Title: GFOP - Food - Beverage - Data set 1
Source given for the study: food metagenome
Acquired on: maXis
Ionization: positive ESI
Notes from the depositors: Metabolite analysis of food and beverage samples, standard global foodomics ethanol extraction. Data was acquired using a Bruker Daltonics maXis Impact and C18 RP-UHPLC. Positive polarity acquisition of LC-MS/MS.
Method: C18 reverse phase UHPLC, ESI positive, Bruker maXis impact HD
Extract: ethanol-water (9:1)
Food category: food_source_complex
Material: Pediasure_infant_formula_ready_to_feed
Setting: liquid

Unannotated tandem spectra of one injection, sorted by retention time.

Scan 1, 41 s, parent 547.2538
(104.052,20)
(129.101,100)
(130.103,9)
(140.070,8)
(187.107,16)
(204.133,44)
(250.121,7)
(260.142,17)
(335.174,9)
(547.254,93)

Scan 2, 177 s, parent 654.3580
(158.092,2)
(175.118,7)
(183.147,2)
(211.142,2)
(346.656,2)
(367.162,3)
(368.226,12)
(385.251,2)
(439.264,2)
(654.358,100)

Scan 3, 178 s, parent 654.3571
(175.118,5)
(368.229,12)
(654.357,100)

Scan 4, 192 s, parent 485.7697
(86.097,84)
(159.077,43)
(175.119,52)
(183.148,63)
(201.122,66)
(229.117,86)
(271.176,41)
(368.229,100)
(385.255,66)
(456.292,40)

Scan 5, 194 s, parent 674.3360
(86.096,12)
(201.124,13)
(229.118,84)
(245.074,15)
(262.101,25)
(300.155,100)
(301.159,18)
(385.244,10)
(413.240,11)
(674.333,12)

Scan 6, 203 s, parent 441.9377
(72.082,6)
(86.097,38)
(185.165,14)
(198.125,5)
(199.179,100)
(200.182,10)
(201.124,5)
(219.133,24)
(227.173,47)
(372.221,5)

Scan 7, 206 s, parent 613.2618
(136.074,9)
(159.091,100)
(160.095,13)
(187.086,9)
(269.112,6)
(322.154,9)
(323.155,4)
(327.144,24)
(328.145,4)
(345.156,10)

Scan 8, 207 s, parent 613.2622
(130.069,6)
(136.077,10)
(159.091,100)
(160.094,13)
(187.087,5)
(269.115,5)
(322.152,12)
(327.145,21)
(328.144,6)
(345.154,12)

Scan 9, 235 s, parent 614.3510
(86.097,47)
(129.101,26)
(201.122,36)
(226.117,19)
(229.117,100)
(231.169,15)
(243.141,13)
(244.093,17)
(244.125,15)
(300.154,52)

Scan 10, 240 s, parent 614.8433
(86.096,51)
(129.101,27)
(201.122,31)
(226.120,19)
(229.117,100)
(230.120,16)
(243.144,16)
(300.154,59)
(487.212,15)
(586.285,22)

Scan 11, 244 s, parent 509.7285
(86.098,56)
(188.070,64)
(259.106,87)
(273.106,49)
(315.113,48)
(324.128,77)
(386.669,55)
(465.219,96)
(465.724,100)
(501.212,71)

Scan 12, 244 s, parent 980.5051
(226.118,44)
(355.161,97)
(454.230,46)
(507.254,47)
(636.297,100)
(637.300,29)
(699.365,36)
(735.369,69)
(736.374,37)
(848.451,26)

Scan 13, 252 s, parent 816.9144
(143.117,54)
(166.085,28)
(233.128,100)
(261.123,55)
(601.801,25)
(613.801,44)
(614.307,30)
(731.860,80)
(732.361,81)
(732.863,46)

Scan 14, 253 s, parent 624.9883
(393.970,3)
(475.994,3)
(477.989,4)
(540.006,11)
(558.016,4)
(622.029,100)
(623.031,16)

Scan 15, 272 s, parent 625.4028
(393.969,2)
(455.988,2)
(475.994,3)
(477.989,4)
(512.319,2)
(540.005,11)
(558.016,4)
(622.029,100)
(623.032,25)
(625.404,9)

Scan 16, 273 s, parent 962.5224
(86.096,19)
(147.075,66)
(260.159,100)
(358.161,19)
(373.243,27)
(719.359,61)
(719.865,34)
(775.899,27)
(832.445,21)
(962.523,69)

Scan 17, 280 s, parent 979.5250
(235.143,53)
(245.185,59)
(263.138,46)
(679.828,35)
(800.892,100)
(801.394,76)
(801.893,39)
(857.432,50)
(857.933,50)
(979.524,81)

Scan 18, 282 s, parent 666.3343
(86.098,8)
(136.076,37)
(188.070,5)
(201.126,5)
(235.142,16)
(621.967,6)
(622.028,100)
(623.036,11)

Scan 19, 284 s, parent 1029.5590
(235.143,56)
(245.186,55)
(263.138,95)
(733.377,38)
(850.426,100)
(850.927,89)
(851.429,46)
(906.968,58)
(907.468,54)
(1029.559,76)

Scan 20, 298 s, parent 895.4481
(136.075,76)
(331.186,30)
(497.236,71)
(661.367,100)
(662.369,49)
(683.330,39)
(683.830,30)
(824.430,73)
(838.415,49)
(839.418,33)

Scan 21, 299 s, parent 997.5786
(249.160,34)
(258.107,48)
(277.153,21)
(405.213,66)
(441.307,36)
(534.256,71)
(535.258,20)
(731.454,17)
(843.463,22)
(997.577,100)

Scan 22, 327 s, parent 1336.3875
(410.168,27)
(428.179,25)
(523.250,36)
(541.263,41)
(583.325,62)
(584.327,24)
(640.331,79)
(641.334,26)
(698.390,100)
(699.392,46)

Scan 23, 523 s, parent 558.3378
(309.278,17)
(558.337,100)

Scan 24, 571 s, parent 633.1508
(223.060,7)
(225.061,5)
(300.055,7)
(355.069,8)
(356.071,8)
(357.068,12)
(358.068,6)
(373.100,7)
(431.083,5)
(633.151,100)

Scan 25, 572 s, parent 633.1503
(223.065,7)
(225.061,5)
(287.011,5)
(299.061,6)
(301.059,6)
(355.072,8)
(356.066,8)
(357.068,17)
(358.066,5)
(633.151,100)

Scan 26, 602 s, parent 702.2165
(184.072,57)
(223.063,45)
(285.009,29)
(299.060,48)
(355.069,100)
(356.068,35)
(357.066,21)
(359.027,38)
(371.098,30)
(429.091,20)

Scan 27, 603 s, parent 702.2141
(184.072,81)
(223.063,39)
(285.008,31)
(299.060,59)
(300.061,25)
(355.069,100)
(356.070,33)
(359.026,54)
(371.099,30)
(429.087,24)

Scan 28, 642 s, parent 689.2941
(127.110,4)
(327.251,8)
(349.234,4)
(355.284,18)
(356.287,4)
(377.266,8)
(378.273,3)
(521.381,100)
(522.384,33)
(523.390,6)

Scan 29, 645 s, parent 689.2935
(155.143,3)
(195.087,11)
(327.249,8)
(349.235,5)
(355.282,19)
(356.286,3)
(377.267,12)
(521.381,100)
(522.387,29)
(523.390,6)

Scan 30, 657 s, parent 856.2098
(223.064,12)
(283.017,28)
(299.057,11)
(355.070,26)
(356.070,19)
(357.065,18)
(358.072,13)
(359.025,13)
(360.032,11)
(856.209,100)

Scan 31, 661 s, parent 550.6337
(298.349,6)
(550.630,100)

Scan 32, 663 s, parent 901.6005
(603.533,4)
(707.456,4)
(901.600,100)

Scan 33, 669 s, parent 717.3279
(155.142,3)
(355.283,15)
(356.292,3)
(377.266,9)
(383.315,5)
(384.318,2)
(405.303,3)
(549.413,100)
(550.417,34)
(551.419,7)

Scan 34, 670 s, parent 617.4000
(355.284,14)
(377.268,10)
(393.971,15)
(413.979,10)
(475.993,17)
(477.986,32)
(540.007,67)
(549.413,100)
(550.413,34)
(558.015,38)

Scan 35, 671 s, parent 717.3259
(155.143,5)
(195.084,4)
(355.283,12)
(356.289,4)
(377.266,11)
(383.313,5)
(405.297,5)
(549.412,100)
(550.416,34)
(551.420,9)

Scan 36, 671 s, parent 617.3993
(355.283,16)
(393.970,23)
(415.973,20)
(455.985,18)
(475.992,22)
(477.989,37)
(540.007,100)
(549.412,100)
(550.417,37)
(558.015,38)

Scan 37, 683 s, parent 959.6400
(157.119,3)
(417.243,3)
(533.329,4)
(604.533,4)
(605.540,5)
(824.548,3)
(955.631,3)
(956.652,4)
(957.675,3)
(959.638,100)

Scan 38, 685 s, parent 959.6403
(87.045,3)
(475.287,3)
(591.369,4)
(603.536,6)
(956.639,6)
(957.668,4)
(959.639,100)

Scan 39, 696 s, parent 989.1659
(988.664,87)
(989.164,100)
(989.666,66)

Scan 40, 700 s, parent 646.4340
(155.141,3)
(264.269,7)
(282.285,4)
(383.315,20)
(384.314,5)
(405.296,11)
(406.297,5)
(577.443,100)
(578.448,28)
(579.456,5)

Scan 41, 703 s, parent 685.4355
(685.437,100)

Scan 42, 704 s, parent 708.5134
(439.201,14)
(495.265,60)
(496.267,22)
(551.329,80)
(552.333,42)
(607.392,100)
(608.391,39)
(609.397,11)
(663.453,79)
(664.458,40)

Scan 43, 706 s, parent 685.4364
(685.291,1)
(685.436,100)

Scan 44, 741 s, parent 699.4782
(327.258,14)
(328.254,5)
(349.236,9)
(465.395,12)
(466.401,6)
(487.376,10)
(631.493,100)
(632.494,55)
(633.498,8)

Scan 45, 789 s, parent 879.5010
(200.955,3)
(226.949,5)
(283.017,19)
(286.990,72)
(287.999,3)
(305.001,8)
(336.925,3)
(601.522,3)
(602.526,3)
(879.499,100)
